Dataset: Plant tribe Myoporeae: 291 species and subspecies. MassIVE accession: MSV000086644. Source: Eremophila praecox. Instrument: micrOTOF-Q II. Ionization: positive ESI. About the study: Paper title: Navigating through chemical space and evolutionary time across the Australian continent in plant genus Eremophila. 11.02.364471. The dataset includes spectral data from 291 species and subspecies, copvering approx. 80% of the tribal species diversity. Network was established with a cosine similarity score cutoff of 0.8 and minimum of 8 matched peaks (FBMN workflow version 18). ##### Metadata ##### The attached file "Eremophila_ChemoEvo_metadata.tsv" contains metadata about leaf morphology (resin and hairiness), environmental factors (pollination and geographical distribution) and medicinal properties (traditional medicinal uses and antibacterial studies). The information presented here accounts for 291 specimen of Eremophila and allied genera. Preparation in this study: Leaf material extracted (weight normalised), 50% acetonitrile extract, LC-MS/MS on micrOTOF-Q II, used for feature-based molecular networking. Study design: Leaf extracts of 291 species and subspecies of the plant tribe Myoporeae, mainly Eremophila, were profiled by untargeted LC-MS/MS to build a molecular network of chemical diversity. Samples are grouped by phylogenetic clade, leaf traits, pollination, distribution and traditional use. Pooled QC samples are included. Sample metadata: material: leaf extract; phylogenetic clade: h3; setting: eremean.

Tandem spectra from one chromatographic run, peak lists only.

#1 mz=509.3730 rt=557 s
peaks = [(81.0696,0.20),(95.0862,0.04),(109.1020,0.06),(145.1005,0.04),(159.1186,0.05),(161.1316,0.17),(163.1104,0.15),(191.1789,0.16),(201.1640,0.67),(202.1678,0.12),(219.1744,1.00),(220.1768,0.17),(237.1836,0.08)]

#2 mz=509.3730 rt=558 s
peaks = [(81.0694,0.17),(95.0853,0.08),(105.0679,0.04),(109.1015,0.08),(119.0839,0.05),(135.1167,0.05),(161.1330,0.14),(163.1108,0.13),(191.1817,0.15),(192.1842,0.04),(201.1643,0.76),(202.1698,0.09),(219.1744,1.00),(220.1777,0.17),(237.1842,0.11)]

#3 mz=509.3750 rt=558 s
peaks = [(81.0693,0.24),(95.0858,0.06),(109.1018,0.09),(119.0883,0.05),(145.1021,0.05),(159.1164,0.06),(161.1316,0.17),(163.1112,0.14),(175.1499,0.04),(191.1799,0.16),(201.1633,0.68),(202.1674,0.11),(219.1748,1.00),(220.1781,0.22),(237.1819,0.07)]

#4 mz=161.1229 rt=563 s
peaks = [(67.0542,0.09),(77.0385,0.16),(79.0535,0.33),(81.0680,0.22),(89.0388,0.06),(91.0541,0.75),(93.0711,0.21),(95.0843,0.09),(103.0544,0.06),(105.0690,1.00),(106.0734,0.10),(107.0843,0.10),(115.0565,0.08),(117.0688,0.26),(119.0868,0.41),(121.0486,0.06),(131.0865,0.12),(133.1027,0.07)]

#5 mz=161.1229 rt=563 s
peaks = [(67.0577,0.08),(69.0704,0.07),(77.0378,0.25),(79.0535,0.38),(81.0691,0.29),(89.0388,0.07),(91.0542,0.73),(93.0699,0.20),(103.0548,0.11),(105.0692,1.00),(106.0766,0.07),(115.0525,0.06),(116.0647,0.06),(117.0713,0.25),(119.0846,0.62),(120.0868,0.07),(131.0832,0.21),(133.1074,0.11)]

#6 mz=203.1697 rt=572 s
peaks = [(69.0691,0.16),(79.0547,0.17),(81.0700,0.22),(91.0537,0.94),(93.0701,0.30),(95.0846,0.48),(105.0706,1.00),(107.0836,0.18),(109.1022,0.20),(117.0677,0.22),(119.0861,0.34),(121.0995,0.12),(130.0760,0.13),(131.0862,0.16),(133.1031,0.34),(145.1032,0.14),(147.1184,0.44),(161.1350,0.17)]

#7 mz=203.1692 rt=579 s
peaks = [(67.0531,0.16),(69.0723,0.15),(79.0530,0.16),(81.0694,0.40),(91.0545,0.33),(93.0710,0.15),(95.0841,0.27),(105.0703,1.00),(107.0900,0.28),(109.0999,0.33),(119.0850,0.86),(120.0859,0.11),(121.1018,0.31),(123.1207,0.17),(131.0820,0.12),(133.1010,0.25),(145.1010,0.14),(147.1158,0.39)]

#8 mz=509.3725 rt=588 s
peaks = [(95.0854,0.07),(145.1019,0.07),(151.1119,0.49),(152.1170,0.06),(161.1325,0.11),(191.1751,0.04),(201.1639,1.00),(202.1675,0.24),(219.1748,0.64),(220.1760,0.11),(237.1854,0.05),(255.1943,0.06)]

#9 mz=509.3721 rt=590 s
peaks = [(95.0865,0.09),(107.0856,0.05),(119.0841,0.04),(145.1031,0.04),(151.1113,0.61),(152.1160,0.08),(161.1332,0.15),(191.1807,0.05),(201.1645,1.00),(202.1660,0.14),(219.1746,0.66),(220.1815,0.07),(237.1869,0.05),(255.1960,0.04)]

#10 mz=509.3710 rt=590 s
peaks = [(81.0706,0.06),(95.0855,0.08),(151.1122,0.61),(152.1155,0.07),(161.1329,0.15),(191.1770,0.04),(201.1637,1.00),(202.1655,0.23),(219.1743,0.73),(220.1759,0.11),(237.1850,0.07),(255.1932,0.05)]

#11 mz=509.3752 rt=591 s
peaks = [(81.0685,0.04),(95.0853,0.10),(107.0851,0.04),(145.1023,0.05),(151.1115,0.60),(152.1158,0.06),(161.1315,0.17),(191.1793,0.08),(201.1641,1.00),(202.1684,0.15),(219.1743,0.64),(220.1776,0.12),(237.1859,0.06),(255.1955,0.06)]

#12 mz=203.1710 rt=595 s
peaks = [(67.0529,0.10),(79.0529,0.15),(81.0693,0.20),(91.0546,0.27),(93.0692,0.12),(95.0838,0.34),(105.0699,1.00),(107.0879,0.10),(109.1047,0.17),(119.0854,0.58),(121.1034,0.10),(131.0838,0.19),(133.0997,0.24),(134.1075,0.11),(145.0977,0.24),(147.1207,0.39),(148.1268,0.11),(161.1337,0.13)]

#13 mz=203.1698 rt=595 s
peaks = [(67.0539,0.18),(69.0686,0.16),(79.0547,0.15),(81.0700,0.16),(91.0550,0.33),(93.0697,0.23),(95.0863,0.36),(105.0707,1.00),(106.0769,0.10),(107.0868,0.19),(109.1027,0.23),(119.0852,0.49),(121.1017,0.17),(131.0862,0.19),(133.0994,0.25),(145.1012,0.16),(147.1170,0.47),(159.1127,0.11)]

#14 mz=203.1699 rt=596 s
peaks = [(67.0548,0.25),(69.0703,0.13),(79.0541,0.17),(81.0710,0.24),(91.0542,0.43),(93.0705,0.22),(95.0863,0.25),(105.0700,1.00),(107.0853,0.17),(109.1037,0.20),(117.0698,0.09),(119.0858,0.57),(131.0862,0.21),(133.0999,0.50),(145.1003,0.26),(147.1161,0.48),(148.1220,0.10),(159.1152,0.10)]

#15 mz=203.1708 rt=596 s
peaks = [(67.0529,0.21),(69.0690,0.11),(79.0539,0.14),(81.0692,0.18),(91.0547,0.31),(93.0712,0.31),(95.0860,0.38),(105.0704,1.00),(107.0879,0.28),(109.0992,0.18),(119.0856,0.48),(121.1037,0.18),(131.0845,0.14),(133.1008,0.38),(145.1001,0.26),(147.1163,0.58),(148.1199,0.12),(161.1324,0.18)]

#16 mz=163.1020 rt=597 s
peaks = [(62.0244,0.05),(77.0392,0.15),(79.0528,0.21),(81.0665,0.05),(91.0578,0.10),(95.0829,0.06),(105.0699,0.06),(105.0997,0.05),(107.0499,1.00),(108.0508,0.07),(119.0840,0.08),(135.0380,0.06)]

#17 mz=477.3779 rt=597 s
peaks = [(91.0460,0.07),(95.0871,0.06),(99.0477,0.06),(107.0879,0.08),(109.1010,0.08),(147.1164,0.36),(148.1336,0.05),(161.1272,0.10),(165.0911,0.07),(166.0909,0.09),(203.1803,1.00),(204.1868,0.21),(221.1905,0.83),(222.1905,0.09)]

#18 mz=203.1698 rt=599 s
peaks = [(67.0542,0.32),(79.0595,0.13),(81.0709,0.29),(91.0551,0.39),(93.0696,0.14),(95.0868,0.42),(105.0705,1.00),(107.0857,0.22),(109.1008,0.23),(117.0706,0.14),(119.0854,0.81),(121.1054,0.13),(131.0867,0.12),(133.1008,0.60),(145.1050,0.13),(147.1159,0.55),(148.1186,0.11),(161.1369,0.18)]

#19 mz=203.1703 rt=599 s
peaks = [(67.0543,0.25),(69.0715,0.12),(79.0557,0.10),(81.0697,0.28),(91.0569,0.18),(93.0706,0.17),(95.0859,0.53),(105.0700,1.00),(107.0870,0.15),(109.1009,0.18),(119.0847,0.65),(131.0870,0.10),(133.1008,0.38),(145.1013,0.21),(147.1156,0.51),(148.1184,0.12),(160.1216,0.10),(161.1304,0.19)]

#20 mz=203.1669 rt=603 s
peaks = [(67.0559,0.20),(69.0692,0.21),(79.0548,0.19),(81.0701,0.49),(91.0550,0.65),(93.0698,0.28),(95.0855,0.56),(105.0698,1.00),(106.0754,0.17),(107.0925,0.18),(109.1021,0.17),(119.0865,0.82),(120.0878,0.15),(121.1003,0.22),(133.1029,0.46),(145.1027,0.28),(147.1175,0.68),(161.1301,0.17)]

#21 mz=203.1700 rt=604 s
peaks = [(67.0546,0.11),(69.0707,0.13),(79.0536,0.17),(81.0704,0.20),(91.0543,0.45),(93.0701,0.27),(95.0854,0.40),(105.0699,1.00),(107.0863,0.17),(109.0997,0.12),(119.0862,0.53),(121.1011,0.12),(131.0844,0.13),(133.1020,0.32),(145.1034,0.13),(147.1182,0.67),(148.1191,0.13),(161.1290,0.14)]

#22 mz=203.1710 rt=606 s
peaks = [(67.0525,0.14),(79.0544,0.16),(81.0694,0.37),(91.0548,0.44),(93.0701,0.29),(95.0850,0.47),(105.0699,1.00),(106.0736,0.11),(107.0865,0.27),(109.1006,0.23),(119.0850,0.59),(121.1011,0.19),(131.0837,0.17),(133.0996,0.31),(145.1004,0.18),(147.1169,0.93),(160.1272,0.10),(161.1307,0.13)]

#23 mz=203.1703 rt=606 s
peaks = [(67.0550,0.15),(69.0686,0.10),(79.0544,0.11),(81.0685,0.24),(91.0533,0.35),(93.0708,0.19),(95.0872,0.40),(105.0702,1.00),(106.0762,0.11),(107.0858,0.26),(109.1015,0.21),(119.0852,0.73),(121.1007,0.13),(131.0875,0.12),(133.1022,0.30),(145.1009,0.14),(147.1173,0.82),(161.1340,0.12)]

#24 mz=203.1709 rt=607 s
peaks = [(67.0541,0.13),(69.0694,0.10),(79.0537,0.11),(81.0694,0.24),(91.0542,0.27),(93.0700,0.18),(95.0846,0.42),(105.0703,1.00),(107.0860,0.17),(109.1004,0.20),(119.0850,0.55),(131.0866,0.14),(133.1018,0.37),(135.1171,0.09),(145.1021,0.18),(147.1167,0.71),(148.1195,0.10),(203.1746,0.11)]

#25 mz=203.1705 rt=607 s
peaks = [(67.0539,0.16),(79.0525,0.12),(81.0696,0.26),(91.0535,0.46),(93.0693,0.28),(95.0853,0.46),(105.0696,1.00),(106.0726,0.10),(107.0868,0.21),(109.1011,0.19),(117.0709,0.10),(119.0854,0.54),(121.1014,0.11),(131.0846,0.26),(133.1017,0.38),(145.0991,0.21),(147.1189,0.67),(148.1189,0.11)]

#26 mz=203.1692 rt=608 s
peaks = [(67.0539,0.16),(69.0670,0.11),(79.0535,0.16),(81.0698,0.24),(91.0569,0.34),(93.0694,0.26),(95.0861,0.46),(105.0699,0.96),(106.0735,0.13),(107.0848,0.25),(109.1004,0.19),(119.0845,0.54),(121.1031,0.09),(131.0868,0.16),(133.1030,0.38),(145.1014,0.19),(147.1164,1.00),(161.1342,0.17)]

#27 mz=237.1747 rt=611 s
peaks = [(95.0849,0.14),(97.0647,0.29),(105.0717,0.22),(107.0878,0.13),(109.1050,0.14),(111.0810,0.77),(119.0859,0.15),(121.0991,0.17),(133.1019,0.11),(135.0789,0.16),(147.1172,0.30),(159.1168,0.17),(163.1095,0.17),(189.1283,0.44),(204.1523,0.85),(205.1563,0.15),(219.1754,1.00),(220.1790,0.24)]

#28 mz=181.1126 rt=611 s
peaks = [(67.0548,0.12),(77.0375,0.22),(79.0536,0.31),(81.0694,0.13),(91.0548,0.23),(93.0695,0.68),(95.0859,0.18),(105.0693,0.24),(107.0857,1.00),(109.0990,0.09),(119.0872,0.16),(121.0647,0.19),(121.1011,0.32),(123.0771,0.09),(125.0585,0.09),(135.1176,0.54),(145.0995,0.26),(163.1117,0.28)]

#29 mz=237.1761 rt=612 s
peaks = [(79.0552,0.11),(93.0693,0.13),(97.0644,0.28),(105.0722,0.24),(107.0881,0.13),(111.0804,0.59),(119.0872,0.17),(121.0974,0.15),(135.1168,0.20),(147.1169,0.33),(159.1129,0.20),(163.1152,0.24),(189.1259,0.42),(190.1279,0.15),(204.1527,0.94),(205.1534,0.16),(219.1732,1.00),(220.1808,0.18)]

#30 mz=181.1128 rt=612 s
peaks = [(77.0376,0.22),(79.0550,0.39),(81.0710,0.26),(91.0551,0.52),(93.0706,0.76),(95.0852,0.38),(105.0701,0.29),(107.0853,1.00),(108.0892,0.10),(119.0876,0.17),(121.0647,0.13),(121.1013,0.48),(125.0614,0.27),(135.1156,0.76),(136.1215,0.10),(139.0804,0.10),(145.1032,0.18),(163.1140,0.32)]
